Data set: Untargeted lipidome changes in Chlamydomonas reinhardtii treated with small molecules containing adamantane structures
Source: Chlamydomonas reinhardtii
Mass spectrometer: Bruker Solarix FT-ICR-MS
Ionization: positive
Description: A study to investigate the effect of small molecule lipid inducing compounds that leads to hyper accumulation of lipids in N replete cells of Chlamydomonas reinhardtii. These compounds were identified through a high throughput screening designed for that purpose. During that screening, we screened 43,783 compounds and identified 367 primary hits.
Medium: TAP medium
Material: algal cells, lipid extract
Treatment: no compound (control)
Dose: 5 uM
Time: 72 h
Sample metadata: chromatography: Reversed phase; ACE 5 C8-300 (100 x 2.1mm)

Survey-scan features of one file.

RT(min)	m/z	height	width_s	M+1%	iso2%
24.82	218.390	1.7e6	27	-	-
24.84	290.501	7.3e6	15	-	-
24.84	1747.075	5.2e6	17	29	-
24.84	174.317	4.9e6	15	-	-
24.84	217.906	4.8e6	12	-	-
24.84	174.516	3.4e6	20	-	-
24.84	1945.091	3.2e6	40	-	-
24.84	580.774	2.2e6	19	-	-
24.84	174.518	1.8e6	15	-	-
24.85	218.136	7.2e6	33	-	-
24.86	217.896	7.0e6	19	-	-
24.86	1745.694	6.3e6	5	25	-
24.86	1740.922	2.0e6	5	-	-
24.86	766.888	1.7e6	5	-	-
24.87	174.318	4.6e6	17	-	-
24.87	871.186	4.1e6	7	-	-
24.88	174.323	3.2e6	29	-	-
24.88	436.785	3.0e6	29	28	-
24.88	757.525	2.7e6	7	-	-
24.88	1533.493	2.1e6	29	109	-
24.89	435.831	3.0e6	3	-	-
24.89	1421.133	3.0e6	26	106	66
24.89	1092.568	2.1e6	13	-	-
24.89	647.563	2.1e6	5	-	-
24.89	1466.984	1.9e6	10	-	-
24.90	1535.793	2.4e6	3	-	-
24.91	718.548	3.1e6	24	-	-
24.91	871.876	2.3e6	9	-	-
24.92	1465.978	2.1e6	6	-	-
24.92	647.554	1.8e6	3	-	-
24.94	1763.909	2.2e6	8	120	-
24.94	718.490	1.7e6	23	43	-
24.95	290.503	4.0e6	9	-	-
24.95	758.535	3.9e6	6	55	-
24.95	174.315	2.9e6	11	-	-
24.95	291.176	2.2e6	34	-	-
24.96	1940.874	4.7e6	21	-	-
24.96	1092.701	4.5e6	15	68	-
24.96	217.901	4.4e6	6	-	-
24.96	894.501	3.3e6	4	-	-
